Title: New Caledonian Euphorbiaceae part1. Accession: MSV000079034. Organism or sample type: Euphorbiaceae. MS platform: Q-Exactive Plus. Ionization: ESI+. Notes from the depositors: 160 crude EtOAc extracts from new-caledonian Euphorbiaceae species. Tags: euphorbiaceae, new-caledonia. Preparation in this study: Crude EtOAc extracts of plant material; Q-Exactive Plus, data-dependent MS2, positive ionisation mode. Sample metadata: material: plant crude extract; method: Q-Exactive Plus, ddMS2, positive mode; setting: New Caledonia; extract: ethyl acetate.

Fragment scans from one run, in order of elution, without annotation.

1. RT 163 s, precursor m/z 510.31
(421.2641,17) (420.2611,39)
(352.2060,33) (351.2031,100)
(321.1918,13) (320.1835,14)
(319.1766,12) (238.1552,18)
(190.1341,25) (176.1183,13)

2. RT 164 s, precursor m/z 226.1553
(226.1549,54) (195.1367,28)
(194.1287,31) (128.0946,18)
(127.0867,21) (125.0711,100)
(113.0712,39) (97.0764,32)
(83.0734,33) (82.0656,53)

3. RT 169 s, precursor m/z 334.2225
(334.2218,21) (262.1646,8)
(222.1588,8) (196.1434,5)
(191.1406,14) (180.1205,6)
(179.1169,100) (165.1252,4)
(156.1123,19) (136.1114,5)

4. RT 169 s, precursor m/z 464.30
(310.2103,49) (292.1999,87)
(238.1533,13) (234.1711,26)
(208.1430,24) (190.1321,18)
(189.1248,30) (183.1480,13)
(154.1216,100) (82.0651,27)

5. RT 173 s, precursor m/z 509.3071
(509.3074,25) (420.2592,61)
(351.2017,100) (321.1916,11)
(320.1829,12) (238.1544,13)
(208.1437,14) (192.1489,12)
(190.1333,14) (165.1256,21)

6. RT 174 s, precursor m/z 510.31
(421.2618,17) (420.2588,35)
(352.2041,35) (351.2012,100)
(321.1903,21) (320.1824,14)
(305.1593,14) (238.1540,17)
(208.1434,18) (192.1488,13)

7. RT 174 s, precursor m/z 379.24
(234.1333,7) (224.1566,5)
(223.1539,100) (208.1430,15)
(192.1351,13) (164.1173,4)
(156.1123,11) (126.1027,5)
(125.0942,57) (124.0863,77)

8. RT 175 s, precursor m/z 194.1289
(194.1283,83) (167.1173,4)
(161.0593,11) (151.1225,13)
(133.0645,12) (125.0707,100)
(124.1117,4) (105.0699,9)
(97.0761,13) (82.0654,25)

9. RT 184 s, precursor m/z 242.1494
(242.1491,100) (211.1308,29)
(210.1230,16) (196.1074,79)
(170.0918,53) (167.1412,19)
(166.1334,55) (152.1177,12)
(125.0945,47) (110.0713,24)

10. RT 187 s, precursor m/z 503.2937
(347.2039,100) (234.1566,93)
(208.1436,17) (205.0939,77)
(187.1198,39) (183.0733,45)
(179.0782,19) (165.1378,14)
(134.0810,33) (106.0626,18)

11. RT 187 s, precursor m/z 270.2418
(135.1163,47) (121.1008,49)
(109.1010,65) (97.1012,59)
(95.0856,98) (83.0857,70)
(81.0701,85) (69.0702,100)
(67.0546,44) (55.0547,36)

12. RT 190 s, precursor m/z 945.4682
(268.1165,7) (256.1643,15)
(238.1063,15) (226.1063,21)
(225.1462,7) (210.1230,9)
(209.1471,7) (208.1436,100)
(184.1073,10) (167.0695,23)

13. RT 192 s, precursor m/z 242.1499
(242.1492,100) (211.1308,29)
(210.1232,15) (196.1075,77)
(170.0919,54) (167.1412,19)
(166.1334,53) (152.1178,11)
(125.0945,47) (110.0713,22)

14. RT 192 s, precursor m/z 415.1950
(295.1452,8) (294.1414,100)
(208.1439,22) (205.0942,52)
(192.1490,4) (181.0942,15)
(177.1252,7) (176.1178,3)
(150.1148,5) (124.0867,4)

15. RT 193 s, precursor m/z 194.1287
(194.1284,64) (167.1174,3)
(151.1226,5) (126.0742,3)
(125.0708,100) (97.0762,13)
(82.0655,9)

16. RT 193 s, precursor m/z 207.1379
(207.1375,90) (189.1270,51)
(161.1321,100) (159.1165,38)
(147.1165,43) (121.0648,42)
(119.0855,76) (109.1012,57)
(107.0856,80) (105.0700,41)

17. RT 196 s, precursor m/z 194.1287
(194.1288,66) (151.1228,4)
(126.0745,4) (125.0710,100)
(97.0764,13) (82.0656,7)

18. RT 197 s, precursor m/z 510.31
(363.2215,37) (362.2185,100)
(319.2126,39) (265.1656,67)
(238.1548,46) (208.1443,38)
(192.1493,27) (191.1413,20)
(190.1338,22) (176.1181,43)

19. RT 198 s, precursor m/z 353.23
(285.1631,33) (284.1601,100)
(253.1416,58) (241.1736,21)
(240.1703,75) (238.1183,52)
(212.1027,60) (209.1519,44)
(194.1285,22) (168.1129,19)

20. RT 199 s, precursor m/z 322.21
(255.1530,9) (254.1496,100)
(224.1356,6) (223.1312,70)
(222.1234,11) (210.1595,5)
(208.1078,30) (182.0923,7)
(178.1335,4) (156.1129,5)

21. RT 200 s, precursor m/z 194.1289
(194.1286,66) (167.1176,3)
(151.1228,5) (126.0743,3)
(125.0709,100) (97.0762,13)
(82.0655,7)

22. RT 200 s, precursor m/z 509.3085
(437.2493,16) (362.2175,100)
(319.2119,37) (265.1652,61)
(238.1542,40) (208.1438,41)
(192.1487,20) (191.1410,17)
(190.1331,19) (176.1177,38)

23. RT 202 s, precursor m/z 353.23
(285.1634,33) (284.1603,100)
(253.1418,63) (241.1737,23)
(240.1705,79) (238.1185,59)
(212.1029,67) (209.1521,55)
(194.1287,26) (168.1130,24)

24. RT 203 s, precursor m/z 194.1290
(194.1288,100) (167.1179,3)
(166.1338,3) (151.1230,7)
(126.0743,3) (125.0711,88)
(97.0764,12) (84.0811,3)
(82.0656,11)

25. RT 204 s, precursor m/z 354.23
(285.1636,100) (254.1452,65)
(253.1410,38) (241.1740,74)
(240.1707,39) (239.1220,55)
(213.1064,53) (212.1030,51)
(210.1559,47) (209.1515,37)

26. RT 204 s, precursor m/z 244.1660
(227.1393,9) (131.1180,29)
(114.0916,11) (85.0653,13)
(84.0813,45) (82.0657,28)
(72.0814,60) (71.0735,18)
(70.0658,100) (55.0550,9)

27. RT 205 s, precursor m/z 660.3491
(432.2489,11) (418.2330,4)
(224.1389,7) (209.1477,6)
(208.1441,100) (167.0700,11)
(166.1336,6) (164.1181,3)

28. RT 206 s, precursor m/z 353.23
(285.1634,32) (284.1602,100)
(253.1418,63) (241.1738,21)
(240.1705,79) (238.1185,61)
(212.1028,73) (209.1521,51)
(194.1287,24) (168.1130,23)

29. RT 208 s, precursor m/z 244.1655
(227.1392,10) (131.1179,31)
(114.0916,12) (91.0546,50)
(85.0652,13) (84.0812,50)
(82.0656,27) (72.0813,59)
(71.0734,22) (70.0657,100)

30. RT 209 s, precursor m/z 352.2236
(284.1591,100) (253.1409,57)
(252.1329,11) (240.1696,72)
(238.1175,48) (212.1020,51)
(209.1512,40) (208.1434,11)
(194.1280,15) (168.1123,16)

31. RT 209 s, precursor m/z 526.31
(367.1960,5) (255.1327,9)
(238.1258,6) (237.1223,28)
(183.1120,12) (158.1002,12)
(157.0965,100) (113.0707,29)
(112.0755,5) (70.0654,4)

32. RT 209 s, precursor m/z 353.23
(285.1624,31) (284.1593,100)
(253.1410,62) (241.1729,21)
(240.1697,78) (238.1177,59)
(212.1021,68) (209.1514,52)
(194.1281,24) (168.1125,22)

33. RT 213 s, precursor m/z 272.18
(272.1784,8) (209.1470,26)
(208.1437,100) (199.1182,4)
(184.1074,5)

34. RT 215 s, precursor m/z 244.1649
(227.1384,9) (131.1175,28)
(114.0912,12) (85.0650,13)
(84.0810,48) (82.0654,27)
(72.0811,61) (71.0733,19)
(70.0655,100) (55.0548,8)

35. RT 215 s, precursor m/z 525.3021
(367.1968,6) (255.1330,10)
(237.1224,31) (183.1121,12)
(158.1005,4) (157.0966,100)
(113.0708,27) (112.0756,5)
(82.0654,4) (70.0655,3)

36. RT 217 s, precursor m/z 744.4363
(588.3462,31) (499.2987,33)
(475.2990,18) (430.2402,29)
(334.1964,20) (224.0997,12)
(205.0940,15) (180.0861,20)
(177.0628,100) (81.0187,21)

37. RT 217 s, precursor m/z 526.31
(255.1331,9) (238.1261,6)
(237.1225,27) (183.1123,12)
(158.1003,13) (157.0967,100)
(113.0709,29) (112.0756,5)
(82.0653,5) (70.0655,5)

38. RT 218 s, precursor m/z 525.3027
(453.3416,4) (367.1960,6)
(255.1329,11) (237.1225,32)
(183.1122,13) (158.1005,4)
(157.0966,100) (113.0708,27)
(112.0756,5) (70.0655,4)

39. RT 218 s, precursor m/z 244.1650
(227.1381,8) (131.1175,28)
(114.0912,12) (85.0650,13)
(84.0810,49) (82.0653,24)
(72.0811,59) (71.0733,19)
(70.0655,100) (55.0548,8)

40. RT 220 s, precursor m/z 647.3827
(491.2941,25) (430.2414,36)
(361.1835,100) (248.1359,20)
(247.1521,11) (208.1437,11)
(205.0941,25) (201.0991,11)
(192.1490,11) (148.0602,25)

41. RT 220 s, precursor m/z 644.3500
(416.2529,26) (402.2375,9)
(208.1437,18) (193.1541,9)
(192.1488,100) (167.0696,28)
(166.1332,5) (164.1177,5)
(156.1126,5) (124.0866,4)

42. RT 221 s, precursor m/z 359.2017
(329.2079,6) (328.1997,4)
(314.1842,14) (288.1687,18)
(207.0975,9) (192.1483,3)
(178.0914,4) (177.0872,100)
(121.0642,3)

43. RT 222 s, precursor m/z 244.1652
(227.1382,9) (131.1176,28)
(114.0913,13) (85.0650,11)
(84.0810,46) (82.0654,28)
(72.0812,65) (71.0733,18)
(70.0655,100) (55.0548,8)

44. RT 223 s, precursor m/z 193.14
(193.1411,13) (120.0522,17)
(119.0490,100) (100.0758,8)
(72.0448,4)

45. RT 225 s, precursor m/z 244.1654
(227.1381,8) (131.1176,26)
(114.0912,12) (85.0650,12)
(84.0810,44) (82.0654,27)
(72.0812,60) (71.0733,17)
(70.0655,100) (55.0548,8)

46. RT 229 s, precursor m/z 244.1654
(227.1385,10) (131.1176,29)
(114.0913,13) (85.0651,14)
(84.0810,50) (82.0654,32)
(72.0812,58) (71.0734,21)
(70.0655,100) (55.0548,8)

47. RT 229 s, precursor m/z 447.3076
(293.2040,11) (292.2009,100)
(261.1826,10) (208.1436,11)
(194.1409,15) (192.1487,6)
(156.1126,5) (136.1116,4)
(124.1117,12) (110.0599,4)

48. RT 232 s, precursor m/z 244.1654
(227.1384,10) (131.1177,30)
(114.0913,11) (85.0651,11)
(84.0811,49) (82.0655,30)
(72.0812,64) (71.0733,20)
(70.0656,100) (55.0548,8)

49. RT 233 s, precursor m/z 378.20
(332.2328,5) (310.1367,53)
(306.2169,9) (225.0841,40)
(224.1001,14) (221.0892,25)
(210.1596,6) (181.0944,100)
(152.0316,18) (85.0651,11)

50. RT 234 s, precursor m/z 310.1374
(310.1369,17) (225.0842,27)
(224.1001,19) (221.0893,27)
(198.0607,6) (181.0945,100)
(152.0316,38) (136.0729,4)
(92.0473,12) (81.0189,9)

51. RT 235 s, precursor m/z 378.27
(311.1386,5) (310.1363,50)
(225.0838,37) (224.0998,13)
(221.0890,26) (182.0975,4)
(181.0941,100) (152.0313,17)
(92.0472,5) (81.0187,4)

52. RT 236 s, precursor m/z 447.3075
(293.2043,12) (292.2012,100)
(261.1827,8) (260.1755,3)
(208.1436,3) (194.1411,16)
(156.1127,4) (124.1119,8)
(110.0600,3)

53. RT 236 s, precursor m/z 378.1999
(310.1365,50) (225.0841,39)
(224.0999,14) (221.0891,24)
(208.1443,5) (181.0943,100)
(152.0314,17) (112.0757,6)
(92.0473,5) (85.0651,6)

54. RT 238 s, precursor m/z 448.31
(293.2039,30) (292.2007,100)
(261.1822,9) (208.1436,7)
(195.1445,3) (194.1410,18)
(192.1485,4) (156.1125,6)
(124.1117,10) (110.0599,4)

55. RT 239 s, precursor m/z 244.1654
(227.1384,10) (131.1176,30)
(114.0912,12) (85.0650,13)
(84.0810,47) (82.0654,27)
(72.0811,62) (71.0732,18)
(70.0655,100) (55.0548,9)

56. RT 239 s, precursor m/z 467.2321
(284.1782,9) (283.1753,100)
(254.1489,4) (209.1476,5)
(208.1437,55) (184.1073,20)
(156.1126,12) (124.0865,5)
(84.0809,4) (82.0653,4)

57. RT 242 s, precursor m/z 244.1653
(227.1385,10) (131.1176,28)
(114.0912,13) (85.0650,12)
(84.0811,49) (82.0654,28)
(72.0812,64) (71.0733,21)
(70.0656,100) (55.0548,10)

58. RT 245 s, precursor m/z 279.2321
(135.1167,17) (123.1169,17)
(121.1012,26) (109.1014,45)
(95.0858,100) (93.0703,22)
(83.0860,19) (81.0703,91)
(69.0704,17) (67.0548,68)

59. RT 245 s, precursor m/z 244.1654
(227.1385,8) (131.1177,28)
(114.0914,11) (85.0652,12)
(84.0811,49) (82.0655,29)
(72.0813,60) (71.0733,18)
(70.0656,100) (55.0549,8)

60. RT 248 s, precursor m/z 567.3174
(312.1588,35) (256.1650,11)
(238.1549,7) (225.1470,8)
(210.1234,13) (208.1441,100)
(184.1078,16) (178.0860,40)
(147.0677,12) (121.0648,100)
